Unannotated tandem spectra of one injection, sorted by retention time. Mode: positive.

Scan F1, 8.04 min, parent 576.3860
(576.385,100)
(133.085,3)
(89.060,3)
(439.252,3)
(177.110,2)
(166.088,2)
(573.425,2)
(565.896,2)
(183.206,1)
(565.397,1)
(102.071,1)
(450.284,1)
(155.104,1)
(361.033,1)
(574.437,1)
(123.050,1)
(190.121,1)
(254.311,1)
(359.811,1)
(114.137,1)
(293.128,1)
(331.171,1)
(429.261,1)
(573.905,1)
(146.093,1)
(162.970,1)
(332.291,1)
(459.262,1)

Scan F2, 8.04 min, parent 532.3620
(532.357,100)
(124.080,6)
(177.110,6)
(133.085,3)
(221.137,2)
(472.419,2)
(144.072,2)
(199.134,2)
(418.743,2)
(89.056,2)
(309.707,2)
(170.923,2)
(521.877,2)
(313.020,2)
(518.177,2)
(353.187,2)
(380.270,2)
(406.761,2)
(254.141,1)
(507.612,1)
(85.100,1)
(90.063,1)
(528.324,1)
(112.926,1)
(127.150,1)
(314.250,1)
(447.424,1)
(483.386,1)

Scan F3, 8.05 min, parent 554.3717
(554.371,100)
(417.738,2)
(89.053,2)
(188.106,1)
(548.935,1)
(277.154,1)
(177.112,1)
(133.089,1)
(144.072,1)
(552.390,1)
(80.054,1)
(265.153,1)
(552.346,1)
(543.393,1)
(113.131,1)
(155.102,1)
(203.072,1)
(131.070,1)
(377.220,1)
(551.383,1)
(187.101,1)
(227.119,1)
(253.284,1)
(428.757,1)
(552.687,1)
(111.116,1)
(232.124,1)
(342.350,1)

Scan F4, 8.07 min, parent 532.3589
(532.359,100)
(133.086,4)
(89.061,3)
(177.109,3)
(155.098,2)
(529.880,2)
(395.230,2)
(402.796,2)
(380.299,1)
(479.247,1)
(135.100,1)
(253.066,1)
(521.369,1)
(179.116,1)
(385.241,1)
(87.049,1)
(497.135,1)
(178.108,1)
(297.323,1)
(529.979,1)
(530.019,1)
(85.102,1)
(123.114,1)
(264.890,1)
(315.122,1)
(188.096,1)
(473.392,1)
(518.934,1)

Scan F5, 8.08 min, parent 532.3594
(532.355,100)
(133.087,3)
(395.723,3)
(243.147,3)
(177.110,3)
(127.149,2)
(138.907,2)
(166.092,2)
(530.839,2)
(287.169,2)
(144.077,2)
(210.109,2)
(152.105,2)
(333.191,2)
(529.336,2)
(124.080,2)
(155.095,2)
(336.225,2)
(238.994,2)
(308.156,1)
(331.167,1)
(116.968,1)
(184.888,1)
(403.292,1)
(467.265,1)
(243.124,1)
(314.246,1)
(507.145,1)

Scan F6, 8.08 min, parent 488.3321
(488.333,100)
(177.113,16)
(89.061,7)
(133.085,7)
(243.156,6)
(249.198,6)
(146.095,4)
(265.122,4)
(251.125,4)
(309.193,3)
(307.179,3)
(312.194,3)
(123.083,3)
(337.345,3)
(477.342,3)
(442.888,3)
(235.131,3)
(133.986,3)
(155.880,3)
(233.102,2)
(406.237,2)
(485.401,2)
(189.112,2)
(486.111,2)
(243.210,2)

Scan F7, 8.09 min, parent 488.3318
(488.331,100)
(133.085,7)
(177.114,6)
(221.142,4)
(124.078,3)
(486.352,3)
(89.056,3)
(485.314,2)
(102.065,2)
(178.092,2)
(173.111,2)
(151.096,2)
(155.101,2)
(83.079,2)
(166.088,2)
(199.126,2)
(267.124,2)
(421.992,2)
(85.099,2)
(365.962,2)
(440.819,2)
(371.228,1)
(486.388,1)
(175.092,1)
(254.299,1)
(327.123,1)
(473.330,1)
(162.903,1)

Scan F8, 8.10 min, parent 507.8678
(505.317,100)
(178.105,93)
(311.290,83)
(452.422,78)
(253.285,76)
(141.165,71)
(239.184,71)
(282.260,68)
(256.257,63)
(232.131,61)
(500.356,59)
(89.058,56)
(133.075,56)
(414.790,56)
(293.229,54)
(221.136,51)
(275.276,51)
(359.277,51)
(462.786,51)
(309.180,49)
(423.186,44)
(261.301,41)
(377.254,41)
(482.361,41)
(341.334,39)
(469.361,39)

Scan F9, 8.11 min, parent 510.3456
(510.343,100)
(133.084,10)
(89.059,8)
(166.089,6)
(177.110,6)
(499.341,4)
(141.100,4)
(155.096,4)
(333.191,4)
(196.865,3)
(260.892,3)
(470.357,3)
(311.213,3)
(508.365,3)
(229.064,3)
(271.020,3)
(351.135,3)
(175.107,3)
(467.309,2)
(226.947,2)
(388.932,2)
(507.359,2)

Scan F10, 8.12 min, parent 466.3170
(466.316,100)
(199.127,8)
(102.068,7)
(340.216,6)
(155.103,5)
(340.714,5)
(446.512,4)
(97.103,4)
(133.073,4)
(463.823,4)
(377.216,3)
(89.055,3)
(437.248,3)
(163.863,3)
(222.131,3)
(265.163,3)
(352.964,3)
(362.912,3)
(393.352,3)
(463.510,3)
(221.132,3)
(284.820,3)
(445.376,3)
(463.269,3)
(80.946,3)

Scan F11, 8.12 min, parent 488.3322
(488.333,100)
(133.082,5)
(80.057,5)
(177.105,4)
(89.059,3)
(379.270,3)
(156.191,3)
(134.084,2)
(485.816,2)
(243.156,2)
(450.361,2)
(346.992,2)
(80.938,2)
(345.233,2)
(468.249,2)
(477.326,2)
(144.073,2)
(254.137,2)
(285.822,2)
(419.036,2)
(283.157,2)
(464.347,2)
(486.355,2)
(224.859,1)
(240.962,1)
(441.327,1)
(455.133,1)

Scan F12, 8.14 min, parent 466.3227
(466.321,100)
(340.204,8)
(102.067,7)
(221.132,6)
(286.803,6)
(282.054,5)
(90.065,5)
(158.977,4)
(205.042,4)
(311.311,4)
(345.818,4)
(140.903,4)
(177.109,4)
(374.864,4)
(283.735,4)
(463.402,4)

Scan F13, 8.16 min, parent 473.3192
(473.318,100)
(361.196,76)
(305.131,55)
(417.254,52)
(249.070,39)
(362.198,20)
(418.262,16)
(306.136,15)
(250.066,12)
(361.244,9)
(299.050,8)
(305.179,7)
(228.950,6)
(147.124,5)
(155.021,5)
(200.856,5)
(268.958,5)
(325.131,5)
(190.906,4)
(340.318,4)
(337.236,4)
(419.262,4)
(82.943,3)
(289.067,3)
(415.007,3)
(418.299,3)
(471.357,3)
(335.157,3)

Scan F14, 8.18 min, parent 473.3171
(361.194,100)
(473.319,72)
(417.256,67)
(249.069,48)
(305.131,45)
(362.201,34)
(250.072,20)
(418.265,17)
(306.132,15)
(181.175,10)
(440.998,9)
(305.092,9)
(173.040,8)
(147.115,8)
(409.364,7)
(301.804,7)
(340.850,7)
(153.002,6)
(225.107,6)
(303.807,6)
(270.154,5)
(316.846,5)
(368.845,5)
(425.715,5)
(471.262,5)
(434.004,5)

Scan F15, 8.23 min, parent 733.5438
(733.547,100)
(219.040,3)
(121.062,3)
(309.048,3)
(377.784,3)
(90.977,3)
(381.039,3)
(189.053,3)
(419.295,3)
(573.920,3)
(167.006,2)
(176.086,2)
(565.307,2)
(356.282,2)
(397.233,2)
(592.243,2)
(268.813,2)
(233.011,2)
(455.099,2)
(495.730,2)
(729.998,2)
(731.460,2)
(731.526,2)

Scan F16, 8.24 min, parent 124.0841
(124.087,100)
(83.057,2)

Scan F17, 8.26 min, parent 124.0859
(124.086,100)
(81.061,5)
(115.960,3)

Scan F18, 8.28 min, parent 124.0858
(124.086,100)
(83.070,4)

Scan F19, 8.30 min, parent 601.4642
(601.468,100)
(533.455,5)
(516.621,4)
(579.327,4)
(436.930,3)
(494.676,3)
(561.034,3)
(278.145,3)
(387.183,3)
(597.872,3)
(335.235,3)
(599.391,3)
(460.809,3)
(554.684,3)
(282.276,3)
(586.524,3)
(326.343,2)
(388.951,2)
(266.082,2)
(333.854,2)
(599.914,2)

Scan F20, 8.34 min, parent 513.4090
(513.413,100)
(302.799,12)
(480.082,9)
(166.125,8)
(510.559,6)
(472.968,6)
(342.934,6)
(469.226,6)
(210.093,6)
(417.775,5)
(344.764,5)
(481.214,5)
(511.303,5)

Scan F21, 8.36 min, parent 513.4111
(513.418,100)
(511.420,12)
(151.078,10)
(301.058,8)
(210.078,8)
(511.336,8)
(490.822,8)
(348.960,7)
(498.380,7)
(458.987,7)
(511.462,7)
(493.395,6)
(184.896,6)
(407.178,5)

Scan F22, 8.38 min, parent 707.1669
(707.169,100)
(300.066,5)
(369.320,5)
(646.072,5)
(357.071,4)
(448.124,4)
(704.492,4)
(184.894,4)
(373.094,4)
(514.703,4)
(374.103,3)
(696.239,3)
(538.908,3)
(240.880,3)
(541.044,3)
(400.960,3)
(419.908,3)
(497.174,3)
(281.956,3)
(115.088,3)
(260.942,3)
(381.363,3)
(447.119,3)
(631.867,3)
(687.276,3)
(705.497,3)
(432.081,2)
(470.655,2)

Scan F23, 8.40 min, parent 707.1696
(707.168,100)
(356.068,5)
(299.061,4)
(203.114,4)
(373.109,4)
(325.003,3)
(372.093,3)
(373.086,3)
(673.578,3)
(301.097,3)
(87.041,3)
(360.653,3)
(285.994,3)
(270.992,3)
(586.647,3)
(284.038,2)
(158.962,2)
(224.061,2)
(374.102,2)
(447.150,2)
(452.324,2)
(636.826,2)
(343.997,2)
(398.233,2)
(640.939,2)
(173.078,2)
(304.027,2)
(358.788,2)

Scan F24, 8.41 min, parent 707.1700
(707.171,100)
(231.070,6)
(329.961,6)
(206.200,5)
(705.540,5)
(486.691,5)
(190.903,5)
(173.033,4)
(329.279,4)
(351.813,4)
(525.061,4)
(705.025,4)
(372.089,4)
(630.405,4)
(133.086,4)
(285.010,4)
(435.279,4)
(198.186,4)
(355.093,4)
(357.059,4)
(326.012,3)
(563.271,3)
(688.515,3)
(703.457,3)
(181.049,3)
(373.105,3)
(705.498,3)
(446.096,3)

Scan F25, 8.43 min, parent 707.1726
(707.170,100)
(285.010,10)
(356.077,10)
(411.352,8)
(281.052,7)
(373.107,7)
(142.068,6)
(251.141,6)
(287.267,6)
(473.365,6)
(510.417,6)
(695.912,6)
(162.978,5)
(509.095,5)
(211.008,5)
(372.108,5)
(422.217,5)
(266.994,5)
(302.097,4)
(533.397,4)
(703.524,4)
(227.040,4)
(239.136,4)
(287.009,4)
(412.775,4)
(644.617,4)
(538.334,4)
(562.158,4)

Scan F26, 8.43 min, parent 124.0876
(124.087,100)
(123.094,10)

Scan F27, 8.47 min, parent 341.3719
(88.078,100)
(237.107,38)
(139.108,35)
(339.345,32)
(297.133,27)
(80.948,26)
(112.119,26)
(237.145,23)
(251.932,23)

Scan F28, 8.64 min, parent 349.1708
(303.834,100)
(165.061,93)
(305.128,85)
(247.095,63)
(347.168,63)
(344.861,59)

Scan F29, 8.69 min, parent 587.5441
(587.553,100)
(557.994,15)
(287.948,11)
(157.075,9)
(349.207,7)
(585.325,6)
(507.810,6)
(349.964,5)
(496.299,5)
(160.982,5)
(205.949,5)
(496.779,5)
(129.986,5)
(268.924,5)
(329.195,5)
(250.857,5)
(352.789,5)
(417.148,4)
(190.902,4)
(244.923,4)
(345.771,4)
(585.437,4)

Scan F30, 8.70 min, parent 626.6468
(623.033,100)
(624.032,36)
(541.010,15)
(245.934,14)
(622.034,8)
(285.950,7)
(476.983,7)
(190.904,7)
(393.972,6)
(559.025,6)
(288.937,6)
(478.993,6)
(274.937,5)
(287.948,5)
(558.014,5)
(414.972,5)
(455.969,5)
(352.950,4)
(331.953,4)
(311.945,4)
(243.939,4)
(353.962,4)
(542.003,4)
(625.039,4)
(229.919,3)
(290.930,3)
(292.941,3)
(329.956,3)

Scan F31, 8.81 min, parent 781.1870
(781.191,100)
(299.057,18)
(611.066,13)
(223.061,13)
(256.011,10)
(344.995,9)
(447.114,9)
(282.817,8)
(186.970,7)
(446.120,7)
(190.889,7)
(371.116,7)
(254.159,7)
(339.182,7)
(347.051,6)
(462.775,6)
(729.847,6)
(435.935,6)
(123.041,5)
(355.078,5)
(107.966,5)
(217.104,5)
(566.938,5)
(158.979,5)
(207.039,5)
(303.824,5)
(613.899,5)
(777.528,5)

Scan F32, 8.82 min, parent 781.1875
(781.185,100)
(371.104,8)
(285.022,6)
(287.003,5)
(223.063,4)
(429.086,4)
(447.094,4)
(610.727,4)
(718.571,4)
(316.847,4)
(534.025,4)
(622.704,4)
(312.923,4)
(419.007,4)
(224.058,3)
(226.042,3)
(278.925,3)
(215.098,3)
(356.068,3)
(373.101,3)
(769.680,3)
(221.145,3)
(424.744,3)
(441.299,3)
(447.140,3)
(607.615,3)
(664.561,3)
(637.082,3)

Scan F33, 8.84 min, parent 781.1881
(781.188,100)
(277.103,12)
(446.119,11)
(371.103,10)
(571.390,8)
(361.023,7)
(504.099,6)
(345.139,6)
(197.211,5)
(138.907,5)
(207.900,5)
(609.312,5)
(155.030,5)
(204.980,5)
(285.007,5)
(384.761,5)
(447.064,5)
(726.251,5)
(355.071,5)
(779.578,5)
(184.888,4)
(207.030,4)
(224.065,4)
(356.075,4)
(449.110,4)
(738.872,4)
(381.197,4)
(447.113,4)

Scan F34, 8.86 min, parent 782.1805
(782.191,100)
(401.721,33)
(184.883,32)
(225.046,31)
(544.941,24)
(567.069,23)
(779.962,23)
(447.123,22)
(355.077,20)
(253.833,19)
(779.623,18)
(780.201,18)
(412.777,17)
(123.048,16)
(316.197,16)
(589.566,15)
(261.146,14)
(275.122,14)
(429.098,14)
(302.821,14)
(433.923,13)
(360.032,12)
(165.904,12)
(203.053,12)
(282.821,12)
(291.804,12)
(357.052,12)
(391.292,12)

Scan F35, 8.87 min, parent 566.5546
(310.312,100)
(282.280,61)
(327.339,24)
(311.313,22)
(281.300,21)
(283.285,20)
(309.321,14)
(328.337,10)
(300.311,8)
(239.237,7)
(299.307,6)
(280.282,6)
(312.841,5)
(397.196,5)
(364.132,5)
(359.819,5)
(203.178,4)
(219.900,4)
(284.294,4)
(531.697,4)
(342.775,4)
(299.350,4)
(386.885,4)
(399.195,4)
(525.647,4)
(242.845,3)
(282.744,3)
(353.801,3)

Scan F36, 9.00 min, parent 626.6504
(623.031,100)
(624.033,39)
(245.936,11)
(541.011,7)
(625.031,7)
(287.946,6)
(254.930,5)
(331.958,5)
(559.025,5)
(267.939,4)
(288.944,4)
(623.116,4)
(291.937,4)
(394.977,4)
(475.995,4)
(352.956,4)
(333.952,4)
(246.920,3)
(190.903,3)
(173.080,3)
(542.004,3)
(191.901,3)
(455.993,3)
(206.968,3)
(225.932,3)
(271.944,3)
(351.963,3)
(261.140,3)

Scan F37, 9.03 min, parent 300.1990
(162.905,100)
(84.053,83)
(195.104,78)
(203.901,67)
(167.056,64)
(284.033,64)
(177.111,58)
(253.188,58)
(125.019,53)
(160.978,47)
(228.158,44)
(298.311,44)

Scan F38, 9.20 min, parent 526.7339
(190.902,100)
(208.912,15)
(216.101,15)
(191.908,13)
(165.072,10)
(310.979,9)
(242.123,8)
(260.098,8)
(188.905,7)
(191.033,7)
(192.907,7)
(210.912,7)
(452.927,7)
(226.955,6)
(288.101,6)
(309.102,6)
(359.007,6)

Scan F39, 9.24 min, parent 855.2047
(855.210,100)
(372.101,17)
(355.067,15)
(371.098,15)
(285.012,11)
(356.074,10)
(358.069,9)
(227.045,8)
(286.015,8)
(446.125,7)
(792.076,7)
(411.873,7)
(447.139,6)
(516.715,6)
(299.066,6)
(188.908,6)
(357.065,6)
(527.694,6)
(685.412,5)
(173.081,5)
(195.027,5)
(301.087,5)
(358.755,5)
(689.155,5)
(150.090,5)
(729.903,5)
(147.053,4)
(445.120,4)

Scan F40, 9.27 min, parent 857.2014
(855.200,100)
(857.212,64)
(525.993,14)
(190.903,12)
(526.723,12)
(452.725,11)
(372.101,10)
(517.411,10)
(328.231,10)
(268.822,9)
(854.249,9)
(299.072,9)
(385.173,9)
(167.081,8)
(527.709,8)
(693.978,8)
(497.412,8)
(657.812,8)
(521.143,7)
(526.656,7)
(216.968,7)
(217.108,7)
(346.005,7)
(361.806,7)
(224.063,6)
(335.977,6)
(576.261,6)
(182.866,6)

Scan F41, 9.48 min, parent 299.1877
(299.185,100)
(257.183,11)
(184.890,11)
(80.945,9)
(90.978,8)
(283.195,6)

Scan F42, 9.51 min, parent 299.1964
(283.169,100)
(253.176,81)
(297.147,79)
(90.976,38)
(284.172,38)
(297.118,38)
(174.913,30)

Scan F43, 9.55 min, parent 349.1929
(135.973,100)
(273.140,89)
(114.061,68)
(236.005,57)

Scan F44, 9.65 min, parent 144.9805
(121.965,100)
(144.981,13)
(131.957,8)
(92.947,4)
(118.949,4)
(132.962,4)
(118.967,4)
(123.954,3)
(121.939,3)
(122.966,3)

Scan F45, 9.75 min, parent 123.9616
(83.059,100)
(123.964,86)
(84.055,52)

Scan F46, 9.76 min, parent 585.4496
(585.448,100)
(190.899,8)
(518.091,4)
(286.123,3)
(80.941,3)
(251.076,3)
(540.010,3)
(582.859,3)
(281.260,3)
(529.392,3)
(82.944,3)
(113.059,2)
(237.150,2)
(431.232,2)
(247.065,2)
(170.983,2)
(209.082,2)
(249.070,2)
(417.232,2)
(418.985,2)
(419.050,2)
(547.185,2)
(286.992,2)
(468.814,2)
(525.025,2)
(188.907,2)
(193.075,2)
(239.111,2)

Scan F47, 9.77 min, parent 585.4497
(585.449,100)
(558.005,7)
(80.947,5)
(248.867,4)
(90.975,4)
(210.905,3)
(583.431,3)
(529.385,3)
(258.888,2)
(545.941,2)
(566.958,2)
(188.000,2)
(305.239,2)
(447.972,2)
(164.953,2)
(197.114,2)
(250.871,2)
(461.973,2)
(83.031,2)
(94.036,2)
(251.130,2)
(273.034,2)
(316.955,2)
(415.113,2)
(530.387,2)
(549.182,2)
(254.939,2)
(268.029,2)

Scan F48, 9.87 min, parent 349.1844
(349.182,100)
(347.166,12)
(341.954,4)
(102.064,4)
(241.934,3)
(347.097,3)
(221.125,3)
(319.167,3)
(287.018,2)

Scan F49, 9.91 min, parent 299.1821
(299.184,100)
(184.888,14)
(82.944,8)
(174.949,6)
(193.027,6)
(297.125,6)
(128.060,5)
(253.176,5)
(170.097,5)
(222.204,5)
(233.113,5)
(265.146,5)

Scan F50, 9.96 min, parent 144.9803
(121.964,100)
(144.982,42)
(131.962,30)
(116.054,5)
(123.967,5)
(132.960,4)
(128.961,4)

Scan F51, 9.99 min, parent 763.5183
(101.070,100)
(641.952,12)
(490.972,10)
(428.988,9)
(430.990,9)
(681.868,8)
(716.332,8)
(115.077,7)
(296.995,7)
(488.885,7)
(305.147,7)
(318.037,7)
(530.985,7)
(204.987,7)
(318.858,7)
(502.986,6)
(526.156,6)
(729.750,6)
(596.901,6)
(478.993,5)
(505.872,5)
(540.923,5)
(674.802,5)
(499.147,5)
(284.808,5)
(679.427,5)
